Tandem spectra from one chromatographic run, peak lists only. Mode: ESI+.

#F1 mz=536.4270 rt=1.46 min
59.0626 4 | 164.9536 13 | 191.1840 3 | 195.0384 3 | 267.1634 20 | 281.0553 16 | 283.2083 11 | 339.2564 16 | 340.2536 24 | 342.1935 10 | 465.3653 33 | 475.1744 7 | 476.1695 15 | 476.2194 20 | 477.2250 100 | 478.1965 64 | 478.2911 8 | 478.3085 6 | 478.3454 5 | 483.3815 12 | 494.1888 3 | 495.3811 23 | 501.3906 46 | 504.3219 4 | 518.2282 7 | 518.3149 4 | 518.3599 16 | 519.3994 25

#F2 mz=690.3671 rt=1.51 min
184.0735 34 | 478.3310 3 | 496.3404 100 | 690.3713 19

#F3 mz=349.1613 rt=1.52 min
267.1640 100 | 267.1920 5 | 285.1695 13 | 285.1880 3 | 307.9841 10 | 308.1792 3 | 308.1943 13 | 349.1623 18

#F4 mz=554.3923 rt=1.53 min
184.0729 47 | 478.3277 3 | 496.3416 100 | 554.3862 11

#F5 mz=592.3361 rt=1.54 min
116.9691 6 | 195.0401 8 | 196.0358 6 | 203.0095 6 | 398.2528 3 | 507.1837 7 | 533.2498 26 | 533.2704 39 | 534.2903 21 | 575.0989 7 | 592.3434 100

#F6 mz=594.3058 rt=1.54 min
104.1070 5 | 162.9456 5 | 192.9581 1 | 236.9815 2 | 240.0989 1 | 295.1964 2 | 296.0583 1 | 400.3302 1 | 419.1878 7 | 431.1856 10 | 449.1925 1 | 475.2128 6 | 478.2573 6 | 478.2729 4 | 534.2885 11 | 535.2402 1 | 592.4053 4 | 594.3070 100

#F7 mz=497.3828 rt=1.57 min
86.0985 5 | 104.1084 20 | 105.1117 6 | 125.0006 8 | 184.0740 100 | 185.0768 32 | 314.2784 6 | 479.3340 39 | 495.7741 5

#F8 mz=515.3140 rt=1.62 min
86.0986 2 | 104.1086 14 | 124.9999 2 | 136.9345 1 | 162.9472 4 | 184.0746 5 | 192.9574 1 | 236.9847 1 | 240.1003 3 | 260.9224 1 | 295.1970 1 | 313.2033 1 | 313.2744 5 | 316.9518 1 | 359.1829 1 | 415.1992 1 | 419.1876 2 | 419.2589 3 | 431.1903 6 | 449.2100 1 | 475.2161 2 | 476.7866 1 | 478.2621 4 | 478.3304 16 | 485.7783 6 | 513.6722 1 | 513.7284 1 | 515.3162 100

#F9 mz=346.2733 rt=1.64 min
115.1226 7 | 117.0711 7 | 140.9965 32 | 214.0500 15 | 284.0177 91 | 284.0350 68 | 286.0109 80 | 302.0293 100 | 346.2711 25

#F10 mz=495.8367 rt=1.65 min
125.0012 6 | 184.0746 100 | 258.1083 4 | 313.2733 10 | 419.2607 10 | 478.3304 70 | 478.3556 6

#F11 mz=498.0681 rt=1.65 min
86.0998 6 | 104.1094 24 | 105.1137 12 | 125.0003 6 | 166.0621 4 | 184.0743 100 | 185.0772 35 | 186.0795 3 | 258.1135 4 | 314.2787 14 | 479.3301 66 | 480.3354 13 | 495.7794 9 | 496.3410 6 | 496.3631 3

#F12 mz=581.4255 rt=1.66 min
71.0773 2 | 86.0978 18 | 104.1064 1 | 104.1208 1 | 184.0741 16 | 185.0794 8 | 295.1020 2 | 463.2007 5 | 479.3259 2 | 510.3549 7 | 510.3919 2 | 522.2586 2 | 522.3553 5 | 523.3602 16 | 537.2549 2 | 564.2070 6 | 581.4315 100

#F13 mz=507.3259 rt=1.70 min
104.1082 20 | 116.9638 1 | 184.0718 4 | 195.0378 18 | 240.1049 16 | 283.2578 3 | 313.2661 7 | 360.0473 2 | 402.9766 2 | 403.2159 4 | 419.2516 4 | 431.1920 4 | 462.2784 4 | 462.2981 2 | 466.1504 4 | 478.3134 4 | 478.3278 27 | 478.3475 22 | 496.3407 20 | 507.3262 100

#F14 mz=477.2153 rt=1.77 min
117.0111 17 | 129.0118 4 | 147.0207 7 | 165.0320 20 | 183.0409 25 | 183.0616 3 | 229.0016 60 | 361.1066 9 | 379.1060 14 | 379.1214 9 | 417.1673 3 | 435.1747 100 | 435.2071 5 | 477.2171 26

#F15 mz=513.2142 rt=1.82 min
250.9853 16 | 393.1809 3 | 444.9855 4 | 457.1524 100 | 513.2132 50

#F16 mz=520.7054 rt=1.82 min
104.1131 13 | 184.0726 100 | 184.0915 23 | 457.2165 7 | 461.2482 20 | 475.2195 40 | 502.3413 34 | 503.4232 28

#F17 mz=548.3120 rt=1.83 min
184.0737 46 | 428.0108 7 | 485.2691 12 | 488.0294 4 | 489.2353 51 | 548.3083 100

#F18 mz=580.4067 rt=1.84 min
184.0726 18 | 504.3391 6 | 522.3571 100 | 580.4072 11

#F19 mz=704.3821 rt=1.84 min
104.1116 4 | 184.0718 36 | 510.3551 100

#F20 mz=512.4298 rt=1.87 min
124.9993 4 | 127.0048 5 | 184.0732 100 | 185.0769 41 | 186.0782 30 | 345.2757 5 | 395.3490 5 | 417.3674 3 | 441.3684 11 | 459.3914 7 | 477.3915 19 | 494.3538 18 | 495.4030 30 | 510.7373 6 | 512.4252 7

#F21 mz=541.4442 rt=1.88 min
104.1088 23 | 163.1135 16 | 184.0740 17 | 203.1416 5 | 219.1730 65 | 225.1823 5 | 263.2351 5 | 281.2508 13 | 299.2630 10 | 321.2161 6 | 347.2945 21 | 393.1700 10 | 441.4161 5 | 457.2124 9 | 459.4234 11 | 469.4134 6 | 475.2163 5 | 481.1780 26 | 483.3505 6 | 504.3389 22 | 505.4249 48 | 506.4240 8 | 511.7981 17 | 523.3616 6 | 523.4379 100 | 523.4698 6 | 539.6660 5 | 541.4401 26

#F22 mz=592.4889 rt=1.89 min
104.1078 8 | 184.0669 10 | 277.2166 39 | 279.2324 70 | 280.2373 8 | 295.2258 18 | 319.1927 12 | 398.2448 19 | 435.1701 10 | 435.1892 11 | 445.3335 9 | 451.7567 10 | 452.2424 8 | 461.3644 9 | 463.3924 9 | 473.2575 16 | 512.4490 7 | 519.2281 7 | 521.4378 7 | 532.2498 16 | 532.3348 49 | 534.3378 9 | 551.3619 14 | 557.4606 100 | 574.3414 11 | 574.4550 21 | 575.4606 14 | 575.5018 7

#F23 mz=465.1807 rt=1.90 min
165.0338 6 | 175.0134 15 | 181.0284 28 | 213.0497 53 | 213.0637 20 | 259.0154 99 | 377.0965 54 | 409.1195 100

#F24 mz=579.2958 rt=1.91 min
59.0644 14 | 141.0664 2 | 217.0209 5 | 279.1210 7 | 337.2037 5 | 354.0949 4 | 355.2118 4 | 355.2305 10 | 391.0056 14 | 436.1710 3 | 458.2017 3 | 465.1729 3 | 467.0596 11 | 519.2246 3 | 519.2584 1 | 577.3254 2 | 579.2969 100

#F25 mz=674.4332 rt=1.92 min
59.0666 6 | 184.0734 31 | 195.0314 6 | 195.0420 3 | 480.3091 10 | 480.3462 75 | 505.1003 3 | 534.3113 4 | 560.2204 19 | 618.3021 10 | 674.4363 100

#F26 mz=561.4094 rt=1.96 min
146.9766 1 | 195.0356 1 | 214.0231 2 | 281.1696 4 | 290.0819 2 | 309.0918 14 | 339.2497 6 | 354.0555 2 | 473.2640 3 | 561.4131 100

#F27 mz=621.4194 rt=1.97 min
104.1100 2 | 184.0715 4 | 184.0810 1 | 232.9840 3 | 324.8991 2 | 427.0102 4 | 603.0238 2 | 619.4005 5 | 621.4164 100

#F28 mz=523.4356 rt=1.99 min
104.1078 19 | 105.1168 6 | 124.9994 6 | 184.0733 100 | 185.0770 32 | 258.1097 4 | 403.3573 3 | 466.1774 4 | 467.1724 6 | 467.1937 6 | 487.4326 8 | 505.3458 32 | 505.3651 29 | 505.4206 25 | 523.4370 49

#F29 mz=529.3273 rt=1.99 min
57.0750 1 | 60.0843 1 | 86.1005 2 | 104.1090 13 | 118.9202 1 | 124.9991 1 | 162.9470 8 | 184.0751 2 | 236.9878 1 | 240.1033 3 | 316.9557 2 | 327.2924 5 | 389.1954 1 | 433.2079 4 | 433.2166 2 | 445.1996 3 | 473.1352 5 | 490.7847 6 | 490.8425 3 | 492.2859 5 | 492.3525 19 | 499.8014 1 | 529.3304 100

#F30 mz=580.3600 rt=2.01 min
59.0639 4 | 184.0740 39 | 213.0556 1 | 259.0085 1 | 465.1827 4 | 522.3494 7 | 580.3632 100

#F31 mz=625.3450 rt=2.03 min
104.1054 9 | 116.9666 4 | 184.0686 6 | 195.0355 9 | 217.0182 19 | 237.0830 43 | 431.1160 25 | 431.3135 100 | 487.1667 16 | 528.0981 7 | 565.2794 10 | 625.3414 34

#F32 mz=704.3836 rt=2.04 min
184.0731 10 | 492.3428 6 | 510.3556 100 | 704.3854 16

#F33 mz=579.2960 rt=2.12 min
59.0637 28 | 377.0878 4 | 434.1504 4 | 519.0038 14 | 579.2936 100

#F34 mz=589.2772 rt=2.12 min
59.0634 4 | 101.0735 11 | 140.9893 9 | 201.0457 40 | 395.0729 100 | 533.1326 8 | 589.2790 25

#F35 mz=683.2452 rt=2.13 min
116.9687 10 | 195.0362 100 | 683.2466 68

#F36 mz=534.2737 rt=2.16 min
244.9984 11 | 321.0280 7 | 377.0930 24 | 433.1568 100 | 478.2119 4 | 534.2755 52

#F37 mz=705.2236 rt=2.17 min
217.0185 40 | 455.1366 26 | 511.2004 95 | 705.2302 100

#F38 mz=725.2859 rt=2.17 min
116.9697 8 | 195.0360 41 | 195.0578 4 | 237.0820 100 | 509.2109 4 | 511.2048 6 | 531.3676 6 | 603.0237 3 | 647.1942 3 | 725.2838 7

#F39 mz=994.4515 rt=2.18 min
321.0244 4 | 377.0922 18 | 433.1560 22 | 489.2166 100 | 506.2444 23 | 506.2766 3 | 865.3064 10 | 921.3739 6 | 977.4285 7 | 994.4567 51

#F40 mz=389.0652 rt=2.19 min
116.9686 39 | 134.9780 4 | 152.9875 4 | 195.0363 100 | 371.0546 20 | 389.0642 5

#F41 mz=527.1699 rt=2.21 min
184.0753 76 | 185.0789 70 | 186.0780 11 | 457.1432 9 | 491.9424 18 | 527.1756 100

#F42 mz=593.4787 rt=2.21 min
59.0641 7 | 195.0370 9 | 277.2135 20 | 293.2369 9 | 295.1961 56 | 296.1961 39 | 303.2453 10 | 371.1328 21 | 403.3686 9 | 425.3394 14 | 449.3247 7 | 463.3484 9 | 473.2446 83 | 533.1730 7 | 533.1999 8 | 533.2691 20 | 533.3116 13 | 533.3432 12 | 533.3599 23 | 539.4504 14 | 551.3538 8 | 551.4565 8 | 552.2120 14 | 552.4397 100 | 557.4584 43 | 558.4628 27 | 575.4637 85 | 575.4973 15

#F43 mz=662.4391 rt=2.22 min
184.0728 23 | 546.3472 2 | 546.3768 2 | 602.1658 6 | 602.2348 8 | 602.2504 2 | 602.2901 10 | 662.4348 100

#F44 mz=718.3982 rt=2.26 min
184.0739 29 | 524.2057 4 | 524.2142 4 | 524.3736 100 | 658.2275 5 | 718.4053 36

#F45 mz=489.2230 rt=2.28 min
146.8762 4 | 148.8879 5 | 148.8960 2 | 232.9857 50 | 294.9945 24 | 377.0947 5 | 429.1467 20 | 433.1635 3 | 489.2245 100

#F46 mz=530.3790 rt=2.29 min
232.9820 19 | 341.3000 3 | 471.3053 7 | 489.2226 100 | 507.2387 3 | 530.3774 15

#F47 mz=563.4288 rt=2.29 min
162.9509 1 | 247.1640 1 | 283.1888 3 | 339.2504 13 | 339.2729 4 | 503.2087 3 | 503.2454 3 | 504.2612 3 | 522.2501 1 | 545.4256 6 | 563.4299 100

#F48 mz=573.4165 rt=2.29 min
195.0369 16 | 451.7639 4 | 453.1862 49 | 513.1783 4 | 513.2095 2 | 513.3145 5 | 555.1735 3 | 555.4327 3 | 573.4207 100

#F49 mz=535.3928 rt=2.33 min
104.1102 52 | 295.2007 56 | 355.2171 14 | 453.1770 65 | 490.3706 16 | 506.3629 100 | 517.3890 25 | 524.3719 8

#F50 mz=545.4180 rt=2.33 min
104.1046 9 | 487.2809 40 | 504.1970 6 | 506.3554 19 | 506.3674 31 | 545.4136 100

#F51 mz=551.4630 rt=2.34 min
104.1071 7 | 184.0712 13 | 184.0821 4 | 185.0752 5 | 195.9290 2 | 295.1966 18 | 491.2346 24 | 507.3655 27 | 551.4697 100

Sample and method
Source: Homo sapiens
Material: plasma
Method: QTOF positive mode
Dataset: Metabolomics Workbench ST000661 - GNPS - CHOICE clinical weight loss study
